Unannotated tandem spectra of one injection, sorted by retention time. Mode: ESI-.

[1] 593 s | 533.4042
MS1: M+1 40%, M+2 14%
mz 126.9043 I 6; mz 473.3411 I 3; mz 473.3833 I 100; mz 473.4384 I 2; mz 474.3873 I 34; mz 475.3838 I 11

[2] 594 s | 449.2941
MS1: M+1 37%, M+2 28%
mz 363.1872 I 100; mz 364.1877 I 27; mz 365.1776 I 14; mz 405.2887 I 13; mz 433.2603 I 60; mz 434.2643 I 22

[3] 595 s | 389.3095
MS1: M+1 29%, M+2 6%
mz 329.2859 I 100

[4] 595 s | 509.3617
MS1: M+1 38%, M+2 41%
mz 363.1890 I 100

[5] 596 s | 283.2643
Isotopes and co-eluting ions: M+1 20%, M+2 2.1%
mz 165.0240 I 1; mz 283.2643 I 100

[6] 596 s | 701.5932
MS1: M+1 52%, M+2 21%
mz 269.2405 I 2; mz 304.9985 I 2; mz 312.2922 I 15; mz 313.2926 I 5; mz 436.2642 I 2; mz 456.2715 I 2; mz 457.2683 I 2; mz 496.2821 I 3; mz 516.2926 I 2; mz 641.5728 I 100; mz 642.4802 I 2; mz 642.5745 I 48; mz 643.5394 I 2; mz 643.5708 I 8

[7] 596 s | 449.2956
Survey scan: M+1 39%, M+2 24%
mz 113.0603 I 7; mz 121.0304 I 8; mz 363.1853 I 100; mz 364.1854 I 28; mz 433.2633 I 42; mz 434.2647 I 21; mz 435.2589 I 7

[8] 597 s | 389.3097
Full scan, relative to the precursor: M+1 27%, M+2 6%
mz 329.2919 I 100; mz 331.2736 I 46

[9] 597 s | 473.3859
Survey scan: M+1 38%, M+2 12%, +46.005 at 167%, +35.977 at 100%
mz 457.3500 I 14; mz 473.3846 I 100

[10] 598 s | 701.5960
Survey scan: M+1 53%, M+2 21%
mz 284.9959 I 1; mz 312.2905 I 13; mz 313.2946 I 4; mz 376.2813 I 1; mz 476.2704 I 2; mz 496.2762 I 2; mz 497.2818 I 2; mz 516.2875 I 4; mz 641.5727 I 100; mz 642.5760 I 48; mz 643.5729 I 11

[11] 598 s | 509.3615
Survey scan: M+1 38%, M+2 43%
mz 433.2621 I 100

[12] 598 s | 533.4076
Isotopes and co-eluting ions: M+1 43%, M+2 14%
mz 126.9054 I 6; mz 219.0896 I 2; mz 457.0351 I 2; mz 457.3554 I 3; mz 458.3672 I 2; mz 473.3848 I 100; mz 473.8442 I 2; mz 474.3866 I 40; mz 474.6777 I 2; mz 475.3875 I 11

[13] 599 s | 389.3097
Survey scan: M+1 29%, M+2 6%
mz 329.2849 I 100; mz 330.2910 I 31; mz 331.2878 I 40

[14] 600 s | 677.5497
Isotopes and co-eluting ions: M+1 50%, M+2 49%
mz 126.9046 I 100

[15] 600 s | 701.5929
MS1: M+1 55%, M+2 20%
mz 312.2918 I 11; mz 313.2927 I 3; mz 436.2641 I 2; mz 456.2733 I 1; mz 476.2737 I 1; mz 516.2914 I 2; mz 541.2791 I 1; mz 641.5276 I 2; mz 641.5735 I 100; mz 641.6234 I 1; mz 642.4790 I 1; mz 642.5753 I 50; mz 643.5770 I 11

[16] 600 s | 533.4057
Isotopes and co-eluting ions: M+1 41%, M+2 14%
mz 126.9052 I 6; mz 312.2935 I 2; mz 473.3852 I 100; mz 474.3889 I 25; mz 475.3855 I 11

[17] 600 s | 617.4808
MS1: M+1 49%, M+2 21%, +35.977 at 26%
mz 283.2660 I 11; mz 363.1852 I 70; mz 365.1801 I 8; mz 531.3735 I 44; mz 532.3723 I 9; mz 533.3812 I 11; mz 601.4526 I 100; mz 602.4476 I 36; mz 603.4531 I 15; mz 617.4883 I 21

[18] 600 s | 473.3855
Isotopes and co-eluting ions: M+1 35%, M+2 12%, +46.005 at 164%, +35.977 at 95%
mz 457.3550 I 21; mz 473.3832 I 100

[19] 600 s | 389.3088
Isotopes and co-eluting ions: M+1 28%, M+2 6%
mz 329.2883 I 83; mz 330.2898 I 100

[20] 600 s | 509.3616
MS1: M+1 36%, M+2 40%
mz 256.2315 I 98; mz 363.1882 I 100

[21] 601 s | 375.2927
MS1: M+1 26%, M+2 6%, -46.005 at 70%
mz 277.1812 I 100

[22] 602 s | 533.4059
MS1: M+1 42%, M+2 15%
mz 126.9051 I 6; mz 219.0853 I 3; mz 435.3400 I 1; mz 473.3835 I 100; mz 474.3854 I 32; mz 475.3896 I 6

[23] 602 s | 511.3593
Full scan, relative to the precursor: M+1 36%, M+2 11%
mz 178.9926 I 100

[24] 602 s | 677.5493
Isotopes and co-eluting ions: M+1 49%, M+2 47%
mz 126.9039 I 100

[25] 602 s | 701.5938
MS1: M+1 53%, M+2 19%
mz 305.0053 I 2; mz 312.2779 I 3; mz 312.2909 I 12; mz 313.2935 I 3; mz 476.2725 I 3; mz 496.2630 I 2; mz 516.2861 I 2; mz 641.5742 I 100; mz 642.5753 I 53; mz 642.7802 I 1; mz 643.5735 I 18; mz 644.5828 I 1

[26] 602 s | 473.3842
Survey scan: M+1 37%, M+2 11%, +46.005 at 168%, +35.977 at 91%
mz 473.3837 I 100

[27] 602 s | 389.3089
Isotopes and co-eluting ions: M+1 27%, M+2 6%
mz 329.2868 I 100; mz 330.2942 I 76

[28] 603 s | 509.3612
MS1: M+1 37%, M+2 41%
mz 433.2549 I 100

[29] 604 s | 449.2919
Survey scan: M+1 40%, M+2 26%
mz 121.0297 I 12; mz 329.2734 I 14; mz 363.1825 I 100; mz 364.1888 I 65; mz 365.1819 I 11; mz 412.2471 I 11; mz 433.2617 I 100; mz 434.2646 I 40; mz 434.2929 I 11; mz 435.2691 I 15

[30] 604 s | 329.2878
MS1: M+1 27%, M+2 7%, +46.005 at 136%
mz 221.1518 I 4; mz 236.1085 I 2; mz 283.2634 I 7; mz 284.2695 I 5; mz 295.2484 I 3; mz 311.2759 I 14; mz 313.2556 I 13; mz 329.2877 I 100

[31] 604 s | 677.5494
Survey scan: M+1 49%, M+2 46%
mz 126.9039 I 100

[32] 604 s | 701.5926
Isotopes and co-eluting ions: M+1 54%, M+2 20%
mz 312.2913 I 7; mz 313.2955 I 3; mz 420.8456 I 1; mz 436.2592 I 1; mz 456.2702 I 2; mz 496.2765 I 3; mz 641.5713 I 100; mz 642.1654 I 1; mz 642.5186 I 1; mz 642.5754 I 49; mz 643.5725 I 14; mz 643.9016 I 1

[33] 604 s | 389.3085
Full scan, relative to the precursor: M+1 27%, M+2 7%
mz 329.2866 I 100; mz 330.2888 I 31

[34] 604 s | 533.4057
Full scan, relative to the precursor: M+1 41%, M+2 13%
mz 126.9056 I 8; mz 219.0851 I 3; mz 473.3844 I 100; mz 474.1221 I 1; mz 474.3876 I 41; mz 475.3818 I 12; mz 511.2285 I 2

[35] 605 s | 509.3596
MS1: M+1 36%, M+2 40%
mz 126.9078 I 66; mz 363.1789 I 100; mz 433.2597 I 70

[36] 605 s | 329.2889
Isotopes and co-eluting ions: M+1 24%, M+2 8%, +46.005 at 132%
mz 283.2656 I 7; mz 311.2751 I 5; mz 313.2549 I 11; mz 329.2887 I 100

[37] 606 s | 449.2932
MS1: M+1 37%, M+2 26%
mz 363.1844 I 100; mz 364.1877 I 17; mz 365.1863 I 10; mz 433.2622 I 55; mz 434.2632 I 16

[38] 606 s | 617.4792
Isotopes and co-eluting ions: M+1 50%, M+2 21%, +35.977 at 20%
mz 126.9062 I 16; mz 283.2688 I 14; mz 284.2660 I 20; mz 363.1841 I 100; mz 364.1853 I 40; mz 531.3726 I 88; mz 532.3759 I 45; mz 601.4495 I 100; mz 602.4584 I 58; mz 603.4496 I 26; mz 617.4744 I 35

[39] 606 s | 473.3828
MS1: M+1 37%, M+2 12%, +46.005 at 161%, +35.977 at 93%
mz 219.0905 I 7; mz 388.2716 I 7; mz 457.3563 I 17; mz 473.3838 I 100

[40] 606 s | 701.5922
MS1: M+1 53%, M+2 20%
mz 264.9918 I 1; mz 299.0440 I 1; mz 304.9988 I 1; mz 312.2771 I 2; mz 312.2898 I 11; mz 313.2934 I 4; mz 456.2680 I 2; mz 477.2827 I 1; mz 641.5721 I 100; mz 642.5229 I 1; mz 642.5752 I 60; mz 643.5748 I 12; mz 644.5638 I 2; mz 644.5844 I 1

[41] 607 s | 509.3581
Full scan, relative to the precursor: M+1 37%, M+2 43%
mz 126.9043 I 76; mz 423.1454 I 48; mz 433.2579 I 100

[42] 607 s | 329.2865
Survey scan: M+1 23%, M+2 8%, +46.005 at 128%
mz 283.2661 I 4; mz 284.2697 I 3; mz 311.2794 I 11; mz 312.2802 I 4; mz 313.2581 I 8; mz 314.2591 I 2; mz 329.2882 I 100

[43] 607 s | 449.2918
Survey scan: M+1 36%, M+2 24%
mz 161.1018 I 10; mz 363.1841 I 100; mz 364.1856 I 26; mz 365.1806 I 12; mz 405.2864 I 15; mz 433.2634 I 79; mz 434.2625 I 31; mz 435.2623 I 7

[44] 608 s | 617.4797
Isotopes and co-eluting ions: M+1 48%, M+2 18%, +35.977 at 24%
mz 363.1855 I 100; mz 364.1894 I 25; mz 531.3725 I 87; mz 532.3755 I 46; mz 533.3694 I 14; mz 601.4507 I 76; mz 602.4553 I 25; mz 617.4781 I 29

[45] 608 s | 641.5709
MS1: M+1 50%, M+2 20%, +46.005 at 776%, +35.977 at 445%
mz 118.8901 I 10; mz 161.1010 I 37; mz 266.8214 I 13; mz 641.5688 I 100

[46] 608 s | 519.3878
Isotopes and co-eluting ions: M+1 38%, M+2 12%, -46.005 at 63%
mz 473.3844 I 100; mz 474.3910 I 29; mz 475.3936 I 9

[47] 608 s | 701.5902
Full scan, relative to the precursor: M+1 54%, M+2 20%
mz 264.9926 I 2; mz 312.2913 I 8; mz 313.2929 I 3; mz 476.2804 I 2; mz 477.2823 I 1; mz 496.2770 I 2; mz 517.2937 I 3; mz 641.5297 I 2; mz 641.5720 I 100; mz 641.6171 I 1; mz 642.4924 I 1; mz 642.5749 I 58; mz 642.6772 I 1; mz 643.5771 I 19

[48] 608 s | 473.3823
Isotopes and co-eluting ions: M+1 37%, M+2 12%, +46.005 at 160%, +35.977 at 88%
mz 219.0877 I 13; mz 387.2730 I 22; mz 458.3549 I 9; mz 473.3850 I 100

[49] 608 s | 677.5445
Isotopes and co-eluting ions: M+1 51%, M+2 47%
mz 126.9052 I 100

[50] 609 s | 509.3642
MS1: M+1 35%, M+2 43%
mz 126.9048 I 67; mz 363.1852 I 100; mz 433.2570 I 57

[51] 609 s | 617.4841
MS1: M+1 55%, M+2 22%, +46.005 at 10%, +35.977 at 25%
mz 363.1841 I 78; mz 364.1884 I 32; mz 365.1786 I 17; mz 531.3706 I 100; mz 532.3750 I 25; mz 601.4517 I 57; mz 602.4500 I 55; mz 617.4816 I 24

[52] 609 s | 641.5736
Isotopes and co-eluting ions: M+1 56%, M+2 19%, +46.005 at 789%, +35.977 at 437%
mz 161.0998 I 26; mz 641.5707 I 100

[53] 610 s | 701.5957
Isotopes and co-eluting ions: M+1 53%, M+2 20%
mz 312.2905 I 7; mz 313.2954 I 1; mz 516.2943 I 2; mz 618.1591 I 1; mz 641.5728 I 100; mz 642.5754 I 50; mz 643.5762 I 12

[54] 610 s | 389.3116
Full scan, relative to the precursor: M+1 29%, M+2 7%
mz 329.2897 I 100

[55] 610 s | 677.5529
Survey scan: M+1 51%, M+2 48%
mz 126.9053 I 100

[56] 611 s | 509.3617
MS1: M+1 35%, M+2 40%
mz 509.2553 I 100

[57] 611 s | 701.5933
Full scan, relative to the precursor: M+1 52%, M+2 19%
mz 312.2915 I 10; mz 313.2934 I 3; mz 476.2800 I 2; mz 496.2792 I 1; mz 516.2946 I 1; mz 641.5720 I 100; mz 642.4475 I 1; mz 642.5225 I 1; mz 642.5750 I 57; mz 642.6494 I 1; mz 643.5400 I 1; mz 643.5758 I 16

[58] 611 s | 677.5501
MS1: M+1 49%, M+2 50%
mz 126.9056 I 100; mz 677.5567 I 38

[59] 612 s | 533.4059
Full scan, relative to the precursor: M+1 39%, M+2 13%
mz 126.9047 I 3; mz 219.0887 I 3; mz 387.2761 I 1; mz 394.8037 I 1; mz 406.7419 I 1; mz 457.3471 I 1; mz 473.3450 I 1; mz 473.3847 I 100; mz 474.3871 I 36; mz 475.3845 I 7

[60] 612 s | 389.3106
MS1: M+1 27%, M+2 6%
mz 329.2885 I 100

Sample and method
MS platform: Bruker timsTOF
Sample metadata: run type: blank
Title: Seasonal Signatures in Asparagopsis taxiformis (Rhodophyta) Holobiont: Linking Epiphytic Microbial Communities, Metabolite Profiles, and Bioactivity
